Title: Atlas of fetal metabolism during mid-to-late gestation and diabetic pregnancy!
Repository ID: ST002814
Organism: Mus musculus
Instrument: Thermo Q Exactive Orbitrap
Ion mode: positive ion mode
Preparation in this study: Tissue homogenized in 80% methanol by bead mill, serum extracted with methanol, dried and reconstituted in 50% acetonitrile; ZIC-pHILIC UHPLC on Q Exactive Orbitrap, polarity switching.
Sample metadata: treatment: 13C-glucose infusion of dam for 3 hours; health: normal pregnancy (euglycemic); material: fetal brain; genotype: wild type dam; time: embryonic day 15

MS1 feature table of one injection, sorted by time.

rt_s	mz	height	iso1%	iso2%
981	400.8821	6.5e3	-	-
981	223.9852	5.2e3	-	-
981	334.9594	4.9e3	-	-
981	462.1437	4.7e3	-	-
981	352.9193	4.2e3	-	-
984	174.0002	1.8e4	-	-
984	277.9561	1.2e4	-	-
984	257.9661	8.2e3	-	-
984	240.0469	7.7e3	-	-
984	288.2517	5.2e3	-	-
984	88.0580	5.2e3	-	-
984	262.1229	4.6e3	-	-
984	281.9690	4.5e3	-	-
984	140.9585	4.1e3	-	-
984	84.0446	3.8e3	-	-
988	250.9929	3.4e4	-	-
988	150.0260	4.0e3	-	-
988	138.0657	4.0e3	-	-
988	104.0423	3.9e3	-	-
992	280.2618	1.2e4	-	-
992	299.3040	8.2e3	-	-
992	331.0002	4.5e3	-	-
995	212.1372	1.5e4	-	-
995	171.0878	5.4e3	-	-
995	279.0918	5.3e3	-	-
995	213.1837	5.2e3	-	-
995	137.9797	4.3e3	-	-
999	212.0102	3.6e4	-	-
999	180.0020	6.4e3	-	-
999	419.9130	6.3e3	-	-
1002	137.9833	3.5e4	-	-
1002	251.9769	2.3e4	-	-
1002	162.0699	1.2e4	-	-
1002	275.9768	7.6e3	-	-
1002	205.1175	5.0e3	-	-
1002	316.9893	4.6e3	-	-
1002	174.0127	4.4e3	-	-
1006	346.9801	2.9e4	18	-
1006	178.9022	5.5e3	-	-
1006	415.9137	4.5e3	-	-
1006	139.0288	4.1e3	-	-
1006	135.0799	4.0e3	-	-
1009	157.0853	7.2e3	-	-
1009	202.9171	4.0e3	-	-
1012	212.0584	5.3e4	-	-
1012	173.0162	1.8e4	-	-
1012	269.0031	1.3e4	-	-
1012	212.0683	1.1e4	-	-
1012	183.0972	4.5e3	-	-
1012	355.9436	4.3e3	-	-
1012	298.9583	4.1e3	-	-
1012	116.0017	3.8e3	-	-
1016	157.0279	1.1e4	-	-
1016	340.0272	6.3e3	-	-
1016	118.1200	6.3e3	-	-
1016	360.9005	5.3e3	-	-
1016	299.2565	5.0e3	-	-
1016	198.0159	4.5e3	-	-
1016	288.2516	4.0e3	-	-
1016	219.9700	3.9e3	-	-
1019	143.0390	1.5e5	-	-
1019	212.1265	6.3e4	-	-
1019	273.9586	5.4e4	-	-
1019	198.0002	3.7e4	-	-
1019	297.9586	3.6e4	-	-
1019	274.9926	3.3e4	-	-
1019	274.9426	1.7e4	-	-
1019	199.9951	1.4e4	-	-
1019	300.9214	1.3e4	-	-
1019	437.8967	7.4e3	-	-
1019	538.8367	6.3e3	-	-
1019	536.8601	5.8e3	-	-
1019	90.1108	5.8e3	-	-
1019	141.0652	5.1e3	-	-
1019	259.9615	4.8e3	-	-
1019	190.9565	4.8e3	-	-
1019	220.1765	4.7e3	-	-
1019	161.0914	4.7e3	-	-
1019	213.1225	4.3e3	-	-
1019	159.1009	3.9e3	-	-
1023	197.0161	7.6e4	-	-
1023	156.0020	7.8e3	-	-
1023	450.0080	7.3e3	-	-
1023	260.9964	6.6e3	-	-
1023	155.9895	6.2e3	-	-
1023	203.9928	5.8e3	-	-
1023	204.1589	4.8e3	-	-
1023	189.1125	4.5e3	-	-
1023	220.1318	4.1e3	-	-
1023	188.9569	3.9e3	-	-
1023	286.1997	3.8e3	-	-
1026	212.0734	1.5e4	-	-
1026	199.9791	7.1e3	-	-
1026	226.1065	5.0e3	-	-
1026	222.9644	4.9e3	-	-
1026	110.0712	4.4e3	-	-
1026	198.0963	4.1e3	-	-
1030	212.0524	1.2e4	-	-
1030	352.9356	5.4e3	-	-
1030	282.9714	4.4e3	-	-
1030	268.1892	3.9e3	-	-
1033	222.9453	7.1e3	-	-
1033	172.1688	5.4e3	-	-
1033	211.1685	4.1e3	-	-
1033	91.0542	3.9e3	-	-
1037	299.9548	4.9e3	-	-
1040	418.8909	2.4e4	-	-
1040	359.9203	9.4e3	-	-
1040	190.1431	6.0e3	-	-
1040	142.0513	4.3e3	-	-
1044	219.9819	3.8e4	-	-
1044	178.9679	1.0e4	-	-
1044	215.9725	9.8e3	-	-
1044	121.9727	5.4e3	-	-
1044	244.9322	5.2e3	-	-
1044	174.0753	4.0e3	-	-
1044	282.9237	3.7e3	-	-
1047	374.9014	2.6e4	-	-
1047	384.9033	8.3e3	-	-
1047	321.9112	5.9e3	-	-
1047	187.1321	4.9e3	-	-
1047	103.0866	4.4e3	-	-
1047	447.3443	4.4e3	-	-
1051	212.1264	5.0e4	-	-
1051	212.0127	3.5e4	-	-
1051	126.0522	1.7e4	-	-
1051	144.0424	7.4e3	-	-
1051	384.2187	4.8e3	-	-
1051	508.0009	4.8e3	-	-
1051	118.0816	4.4e3	-	-
1051	174.1482	4.1e3	-	-
1054	120.9720	4.7e4	-	-
1054	296.9245	3.1e4	-	-
1054	195.9820	3.0e4	-	-
1054	136.9493	1.8e4	-	-
1054	202.0677	1.3e4	-	-
1054	196.9661	9.9e3	-	-
1054	218.8944	9.1e3	-	-
1054	356.0040	7.2e3	-	-
1054	161.9981	5.9e3	-	-
1054	240.9175	5.3e3	-	-
1054	153.0500	4.4e3	-	-
1054	118.0903	4.4e3	-	-
1054	220.9184	4.2e3	-	-
1054	156.1377	3.8e3	-	-
1058	203.9549	3.2e4	-	-
1058	212.1376	1.5e4	-	-
1058	438.8380	7.9e3	-	-
1058	458.8834	7.3e3	-	-
1058	122.9695	6.4e3	-	-
1058	134.0443	5.3e3	-	-
1058	195.9764	5.3e3	-	-
1061	340.9139	2.3e4	-	-
1061	252.0476	5.7e3	-	-
1061	140.9585	4.8e3	-	-
1065	212.0629	4.7e4	-	-
1065	212.1775	4.3e4	-	-
1065	212.1305	4.3e4	-	-
1065	162.9283	3.7e4	-	-
1065	422.8624	1.4e4	-	-
1065	462.8558	8.1e3	-	-
1065	260.9105	6.7e3	-	-
1065	200.9499	5.6e3	-	-
1068	362.8957	2.0e4	-	-
1068	406.8854	1.7e4	-	-
1068	212.1354	1.3e4	-	-
1068	198.9608	9.2e3	-	-
1068	524.8546	9.0e3	-	-
1068	298.9205	7.5e3	-	-
1068	266.9133	5.7e3	-	-
1068	284.8657	5.5e3	-	-
1068	150.0260	4.8e3	-	-
1072	186.9432	9.1e4	13	13
1072	202.9208	8.2e4	-	-
1072	256.0577	4.1e4	-	-
1072	218.9476	3.3e4	-	-
1072	262.9369	1.2e4	-	-
1072	306.9267	9.4e3	-	-
1072	204.9218	7.3e3	-	-
1072	146.9249	6.0e3	-	-
1072	300.9088	5.8e3	-	-
1072	95.0397	5.6e3	-	-
1072	206.1381	4.6e3	-	-
1072	180.0859	4.3e3	-	-
1075	226.9353	6.8e4	13	15
1075	212.0595	4.8e4	-	-
1075	164.9293	4.2e4	-	-
1075	296.0498	1.9e4	-	-
1075	340.0394	1.2e4	-	-
1075	284.9188	1.1e4	-	-
1075	424.0210	9.2e3	-	-
1075	384.8776	8.2e3	-	-
1075	264.9322	8.1e3	-	-
1075	102.0129	7.5e3	-	-
1075	490.8673	7.2e3	-	-
1075	280.9099	7.1e3	-	-
1075	528.8274	6.4e3	-	-
1075	512.8492	6.3e3	-	-
1075	252.0240	5.3e3	-	-
1079	140.9708	6.3e4	-	-
1079	292.9066	5.2e4	12	-
1079	268.8919	5.1e4	-	-
1079	206.9425	4.6e4	-	-
1079	180.9632	3.3e4	-	-
1079	250.9318	2.8e4	-	-
1079	308.8841	2.7e4	-	-
1079	226.9032	1.8e4	-	-
1079	186.9111	1.7e4	-	-
1079	362.0211	1.4e4	-	-
1079	328.9084	1.2e4	-	-
1079	402.0137	1.1e4	-	-
1079	173.1278	1.0e4	-	-
1079	306.9006	1.0e4	-	-
1079	450.8488	7.9e3	-	-
1079	480.8183	7.8e3	-	-
1079	139.1112	6.6e3	-	-
1079	118.1202	6.4e3	-	-
1079	596.8314	5.7e3	-	-
1079	185.1530	4.9e3	-	-
1082	484.8928	5.3e4	-	-
1082	358.8780	3.4e4	-	-
1082	312.9056	3.0e4	-	-
1082	398.8705	2.6e4	-	-
1082	464.8420	2.5e4	-	-
1082	356.8953	2.1e4	-	-
1082	374.8552	1.8e4	-	-
1082	530.8112	1.7e4	43	-
1082	286.9267	1.3e4	-	-
1082	414.8475	1.3e4	-	-
1082	266.8956	1.1e4	-	-
1082	546.7898	9.4e3	-	-
1082	570.8063	9.2e3	-	-
1082	122.0597	7.4e3	-	-
1082	168.0430	6.6e3	-	-
1082	139.0288	6.0e3	-	-
1085	158.1645	2.1e5	9	-
1085	89.1075	1.1e5	-	-
1085	378.8772	2.0e4	-	-
1085	444.8484	1.3e4	-	-
1085	440.8748	9.5e3	-	-
1085	506.8489	8.0e3	-	-
1085	484.8413	6.7e3	-	-
1085	550.8097	6.7e3	-	-
1085	118.0722	6.7e3	-	-
1085	342.1681	5.3e3	-	-
1085	331.0004	4.7e3	-	-
1089	678.7841	6.9e3	-	-
1089	341.8836	5.6e3	-	-
1089	146.1169	5.6e3	-	-
1089	88.0579	4.5e3	-	-
1092	526.8804	1.5e5	7	5
1092	486.8622	9.0e4	7	-
1092	464.8803	7.8e4	-	-
1092	424.8621	7.5e4	-	-
1092	570.8439	7.3e4	7	-
1092	694.8440	5.9e4	9	-
1092	663.8440	4.5e4	-	-
1092	676.8076	4.3e4	-	-
1092	621.8532	3.7e4	-	-
1092	590.8529	3.5e4	-	-
1092	508.8442	2.9e4	-	-
1092	698.7901	2.7e4	-	-
1092	789.8170	2.6e4	-	-
1092	579.8623	2.2e4	-	-
1092	696.8168	2.0e4	-	-
1092	216.0654	1.9e4	-	-
1092	946.7908	1.9e4	-	-
1092	559.8532	1.6e4	-	-
1092	928.7532	1.3e4	-	-
1092	801.3094	1.3e4	98	-
1092	405.1974	1.3e4	-	-
1092	915.7911	1.3e4	-	-
1092	675.3369	1.1e4	63	-
1092	664.3452	8.6e3	-	-
1092	537.8714	8.3e3	-	-
1092	804.7533	7.6e3	-	-
1092	604.8049	7.5e3	-	-
1092	592.7988	7.4e3	-	-
1092	791.7892	7.1e3	-	-
1092	562.8151	6.7e3	-	-
1092	81.0173	6.5e3	-	-
1096	632.8441	1.2e5	11	-
1096	716.8259	1.2e5	14	-
1096	800.8079	9.5e4	13	-
1096	380.8725	7.5e4	-	-
1096	610.8623	6.6e4	8	-
1096	654.8260	6.5e4	-	-
1096	446.8438	6.2e4	-	-
1096	674.8350	5.5e4	13	-
1096	758.8169	4.8e4	-	-
1096	705.8349	4.3e4	-	-
1096	842.7990	4.2e4	18	-
1096	727.8167	4.0e4	-	-
1096	738.8077	3.8e4	-	-
1096	778.8261	3.7e4	-	-
1096	685.8260	3.6e4	-	-
1096	592.8256	3.5e4	-	-
1096	643.8351	3.4e4	-	-
1096	822.7897	3.4e4	-	-
1096	811.7990	3.2e4	-	-
1096	926.7813	3.2e4	-	-
1096	747.8260	3.0e4	-	-
1096	906.7715	2.9e4	-	-
1096	72.0812	2.8e4	-	-
1096	128.9362	2.5e4	-	-
1096	486.8359	2.4e4	-	-
1096	128.9684	2.1e4	-	-
1096	937.7718	2.1e4	-	-
1096	979.7631	2.1e4	-	-
1096	831.8085	2.0e4	-	-
1096	862.8088	2.0e4	-	-
1096	873.7999	2.0e4	-	-
1096	780.7988	1.8e4	-	-
1096	612.8347	1.5e4	-	-
1096	864.7802	1.5e4	-	-
1096	166.9742	1.5e4	-	-
1096	760.7900	1.4e4	-	-
1096	636.7921	1.4e4	-	-
1096	948.7617	1.2e4	-	-
1096	665.8160	1.2e4	-	-
1096	707.8067	1.1e4	-	-
1096	717.3276	1.1e4	-	-
1096	759.3184	1.0e4	-	-
1096	528.8526	9.9e3	-	-
1096	885.2926	9.2e3	131	-
1096	658.7706	7.7e3	-	-
1096	843.2998	7.5e3	100	-
1096	728.3184	7.4e3	-	-
1096	581.8346	7.2e3	-	-
1096	147.1679	4.5e3	-	-
1099	380.8982	1.8e5	5	-
1099	340.8800	1.5e5	-	-
1099	358.9164	1.2e5	-	-
1099	402.8802	1.2e5	-	-
1099	548.8623	1.0e5	-	-
1099	884.7901	7.5e4	16	-
1099	968.7721	4.1e4	-	-
1099	442.8984	4.0e4	-	-
1099	142.0049	3.8e4	-	-
1099	601.8438	3.4e4	-	-
1099	769.8076	3.4e4	-	-
1099	853.7897	2.9e4	-	-
1099	552.8078	2.7e4	-	-
1099	614.8086	2.4e4	-	-
1099	895.7813	2.3e4	-	-
1099	212.0323	2.3e4	-	-
1099	128.9919	2.3e4	-	-
1099	530.8277	2.1e4	-	-
1099	358.8909	1.8e4	-	-
1099	128.9472	1.6e4	-	-
1099	184.9605	1.5e4	-	-
1099	782.7716	1.4e4	-	-
1099	990.7541	1.3e4	-	-
1099	168.9211	1.3e4	-	-
1099	168.9695	1.2e4	-	-
1099	168.9377	1.1e4	-	-
1099	517.8622	1.0e4	-	-
1099	168.9393	1.0e4	-	-
1099	720.7718	9.9e3	-	-
1099	875.7707	9.0e3	-	-
1099	633.3456	8.9e3	-	-
1099	169.0035	8.9e3	-	-
1099	917.7622	8.9e3	-	-
1099	128.9466	8.2e3	-	-
1099	833.7801	8.0e3	-	-
1099	165.0113	8.0e3	-	-
1099	118.0053	7.9e3	-	-
1099	748.3277	7.8e3	-	-
1099	927.2832	7.8e3	-	-
1099	686.3269	5.6e3	-	-
1099	938.2719	5.6e3	-	-
1103	274.9346	2.0e5	-	-
1103	212.9347	8.1e4	-	-
1103	252.9270	7.6e4	-	-
1103	208.9376	3.8e4	-	-
1103	105.0422	2.8e4	-	-
1103	228.9499	2.1e4	-	-
1103	147.9974	2.1e4	-	-
1103	257.0981	1.5e4	-	-
1103	104.0082	8.7e3	-	-
1106	724.8129	2.3e4	-	-
1106	808.7946	1.7e4	-	-
1106	850.7859	1.6e4	-	-
1106	766.8031	1.5e4	-	-
1106	143.9841	1.4e4	-	-
1106	671.8303	1.4e4	-	-
1106	892.7771	1.4e4	-	-
1106	713.8214	1.2e4	-	-
1106	735.8035	1.2e4	-	-
1106	819.7853	1.1e4	-	-
1106	861.7765	1.1e4	-	-
1106	777.7941	1.0e4	-	-
1106	755.8128	9.3e3	-	-
1106	934.7671	8.5e3	-	-
1109	648.8179	3.2e4	-	-
1109	564.8360	3.1e4	-	-
1109	396.8462	2.6e4	-	-
1109	502.8359	2.3e4	-	-
1109	586.8176	1.9e4	-	-
1109	462.8175	1.7e4	-	-
